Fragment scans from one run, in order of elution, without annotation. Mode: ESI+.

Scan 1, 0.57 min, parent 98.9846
```text
98.9847, int 100
```

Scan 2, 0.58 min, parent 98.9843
```text
98.9836, int 100
80.9729, int 29
```

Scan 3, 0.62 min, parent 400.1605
```text
268.0986, int 4
211.0108, int 2
148.0615, int 3
138.0519, int 5
137.0457, int 100
136.0616, int 16
134.0565, int 3
133.0804, int 6
132.0771, int 83
114.0666, int 2
113.0015, int 3
110.0708, int 2
90.0556, int 35
87.0563, int 4
```

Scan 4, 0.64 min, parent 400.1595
```text
239.0069, int 4
225.1023, int 2
222.9837, int 2
211.0168, int 2
137.0466, int 100
136.0606, int 24
133.0834, int 5
132.0767, int 82
119.0359, int 7
114.0669, int 9
110.0396, int 2
102.0553, int 3
91.0601, int 3
90.0548, int 39
87.0565, int 3
```

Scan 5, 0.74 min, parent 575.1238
```text
421.7826, int 9
339.8958, int 10
328.9142, int 10
315.8741, int 9
308.0457, int 20
307.0457, int 57
305.9520, int 8
236.9651, int 8
206.0145, int 8
197.9513, int 8
192.9809, int 8
176.0037, int 9
174.9995, int 19
174.0349, int 10
137.0472, int 100
136.0625, int 42
126.0218, int 13
112.0377, int 8
```

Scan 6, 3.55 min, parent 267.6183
```text
226.9383, int 14
214.9447, int 33
213.9570, int 73
206.9353, int 26
195.9486, int 36
188.9245, int 86
184.0744, int 20
180.9082, int 15
172.9360, int 16
170.9134, int 100
168.9168, int 12
136.9093, int 16
105.0422, int 18
100.9626, int 19
93.0718, int 27
88.9698, int 13
81.0690, int 30
79.0545, int 26
```

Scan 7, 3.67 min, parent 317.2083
```text
317.2100, int 100
274.0091, int 16
255.9999, int 17
237.9955, int 15
215.9381, int 17
214.9388, int 29
214.9019, int 11
206.9301, int 13
152.9028, int 11
131.0523, int 13
129.0678, int 13
125.0019, int 20
117.0694, int 12
104.0591, int 13
90.9466, int 12
86.0960, int 19
83.0856, int 17
79.0542, int 13
```

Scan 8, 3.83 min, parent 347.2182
```text
347.2186, int 100
341.1636, int 7
310.2458, int 7
293.2099, int 9
288.8524, int 8
178.0760, int 7
169.0014, int 7
139.0411, int 8
131.0458, int 8
124.9978, int 12
117.0734, int 7
116.9841, int 11
107.0510, int 7
105.0716, int 16
102.9490, int 8
93.0655, int 7
91.0534, int 11
79.0537, int 18
```

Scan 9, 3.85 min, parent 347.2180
```text
347.2181, int 100
276.8685, int 10
213.9480, int 11
199.0299, int 9
185.1302, int 9
174.0171, int 8
168.9936, int 9
167.0843, int 9
151.1114, int 12
124.1164, int 9
123.0805, int 10
123.0546, int 13
105.0423, int 11
86.0962, int 10
83.0484, int 11
81.0705, int 23
81.0332, int 13
79.0527, int 11
```

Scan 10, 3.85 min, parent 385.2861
```text
297.1485, int 53
293.2111, int 68
213.0908, int 42
184.0759, int 93
154.9926, int 39
135.1133, int 50
133.0995, int 50
128.0616, int 49
126.9927, int 37
107.0876, int 53
105.0469, int 50
97.0651, int 51
95.0867, int 76
95.0509, int 40
91.0528, int 56
81.0691, int 80
81.0327, int 47
79.0550, int 100
```

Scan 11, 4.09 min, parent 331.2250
```text
331.2245, int 65
237.9886, int 30
227.9328, int 27
211.9362, int 33
206.9294, int 26
188.9261, int 100
181.9314, int 26
180.9084, int 48
179.0139, int 22
170.9138, int 67
146.9733, int 39
145.1030, int 19
119.0827, int 27
105.0694, int 25
102.0975, int 20
92.0568, int 33
91.0541, int 62
86.0960, int 26
```

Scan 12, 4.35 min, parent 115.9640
```text
115.9669, int 7
110.9593, int 22
102.9446, int 7
94.9458, int 11
93.9549, int 16
92.9477, int 100
91.9483, int 8
90.9501, int 39
89.0378, int 8
88.9673, int 11
76.9324, int 5
75.9357, int 9
74.9385, int 13
```

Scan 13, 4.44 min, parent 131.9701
```text
123.9625, int 20
121.9655, int 100
114.0655, int 8
108.9513, int 4
100.9433, int 9
98.9518, int 21
97.0079, int 12
92.9479, int 7
91.9485, int 9
90.9004, int 5
90.0650, int 11
90.0574, int 10
89.9520, int 9
86.0960, int 55
85.0046, int 15
80.9376, int 16
```

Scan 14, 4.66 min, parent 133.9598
```text
133.9599, int 14
123.9663, int 100
115.9629, int 15
97.9682, int 13
90.9495, int 7
87.9869, int 7
74.9342, int 5
```

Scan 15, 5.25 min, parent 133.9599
```text
133.9594, int 35
124.9602, int 9
123.9640, int 100
119.0331, int 16
118.0602, int 6
110.9437, int 13
102.9427, int 6
92.9285, int 9
92.0602, int 6
79.0493, int 12
```

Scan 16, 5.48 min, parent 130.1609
```text
130.1611, int 12
121.9658, int 100
117.0605, int 3
108.9484, int 4
90.9065, int 5
90.0547, int 15
86.0985, int 27
84.0815, int 5
```

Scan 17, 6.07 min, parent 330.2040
```text
255.1212, int 16
230.1421, int 29
215.0437, int 18
208.1277, int 14
207.1241, int 22
190.1008, int 23
177.0150, int 13
172.0874, int 14
166.1222, int 18
165.1124, int 22
149.1139, int 15
148.0877, int 39
124.0875, int 100
123.0965, int 13
120.0905, int 21
109.1020, int 26
107.0587, int 33
88.0737, int 26
```

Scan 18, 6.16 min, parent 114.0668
```text
114.0684, int 7
108.9608, int 4
107.9427, int 5
102.9418, int 5
102.9152, int 5
100.9429, int 14
99.0040, int 11
92.9479, int 16
91.9986, int 7
90.9483, int 100
74.9403, int 5
```

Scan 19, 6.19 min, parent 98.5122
```text
97.0100, int 42
96.0097, int 97
90.9461, int 50
88.9439, int 11
88.0038, int 52
87.0960, int 14
87.0043, int 100
86.9797, int 12
79.0013, int 13
77.9967, int 12
77.9138, int 7
74.9407, int 16
```

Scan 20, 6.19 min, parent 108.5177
```text
106.9700, int 11
106.9554, int 7
105.0146, int 9
102.9558, int 5
99.9471, int 26
96.9925, int 7
96.0102, int 43
95.0089, int 8
93.0090, int 9
90.9457, int 7
88.0058, int 8
87.9243, int 8
87.0044, int 100
86.0063, int 8
78.0015, int 24
77.9869, int 7
74.9977, int 6
```

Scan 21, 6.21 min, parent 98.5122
```text
97.0114, int 38
96.0087, int 88
93.9583, int 5
92.9465, int 6
90.9474, int 57
89.0030, int 13
88.0034, int 34
87.0046, int 100
82.9929, int 9
77.9972, int 11
74.9998, int 11
```

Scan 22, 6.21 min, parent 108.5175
```text
106.0153, int 7
105.0154, int 17
99.9490, int 10
96.0097, int 51
94.9946, int 6
94.0055, int 6
90.9451, int 11
87.9992, int 7
87.0998, int 2
87.0038, int 100
86.0043, int 20
84.0061, int 9
82.9964, int 8
81.9351, int 8
77.9985, int 10
```

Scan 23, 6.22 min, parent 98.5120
```text
97.0090, int 35
96.0087, int 81
93.9558, int 3
92.9464, int 5
90.9469, int 35
89.9591, int 4
89.0000, int 5
88.0089, int 6
87.0046, int 100
86.0923, int 5
86.0080, int 15
85.9443, int 4
82.9967, int 5
78.0001, int 20
```

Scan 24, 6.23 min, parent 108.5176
```text
99.9476, int 8
98.9446, int 3
98.0008, int 5
97.9532, int 3
96.0101, int 66
93.0013, int 3
90.9513, int 4
89.9615, int 4
88.0029, int 3
87.0042, int 100
86.0048, int 8
82.9967, int 8
77.9979, int 22
74.9986, int 5
```

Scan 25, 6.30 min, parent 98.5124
```text
97.0113, int 33
96.0100, int 100
92.9481, int 7
90.9472, int 64
88.9522, int 5
88.0043, int 15
87.0038, int 89
85.0039, int 8
84.9473, int 6
82.9983, int 9
77.9979, int 14
74.9354, int 5
```

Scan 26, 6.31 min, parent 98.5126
```text
97.0100, int 21
96.0106, int 43
92.9465, int 7
90.9481, int 34
89.9641, int 3
88.0063, int 12
87.0042, int 100
85.0041, int 5
```

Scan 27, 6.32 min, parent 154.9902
```text
135.9680, int 13
135.9463, int 11
133.9533, int 13
130.9647, int 25
120.9566, int 12
117.9238, int 13
113.9632, int 27
110.9572, int 12
108.9584, int 21
103.9578, int 27
102.9474, int 33
100.9421, int 27
91.0535, int 11
90.9484, int 100
89.9406, int 24
86.9584, int 19
85.9452, int 22
84.9305, int 14
```

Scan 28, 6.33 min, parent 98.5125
```text
97.0094, int 35
96.0105, int 32
95.0102, int 4
92.9483, int 8
90.9478, int 30
88.0029, int 4
87.0047, int 100
86.0077, int 10
82.9968, int 5
78.0002, int 9
```

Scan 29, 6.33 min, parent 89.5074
```text
87.0051, int 100
85.0028, int 5
77.9989, int 19
74.9363, int 5
```

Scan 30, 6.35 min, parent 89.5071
```text
87.0049, int 100
86.0378, int 8
77.9990, int 8
```

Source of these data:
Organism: Mus musculus
Instrument: maXis
Study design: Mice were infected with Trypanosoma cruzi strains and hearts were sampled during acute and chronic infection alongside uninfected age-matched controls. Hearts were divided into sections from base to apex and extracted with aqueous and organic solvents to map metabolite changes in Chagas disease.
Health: uninfected control
Material: heart tissue
Title: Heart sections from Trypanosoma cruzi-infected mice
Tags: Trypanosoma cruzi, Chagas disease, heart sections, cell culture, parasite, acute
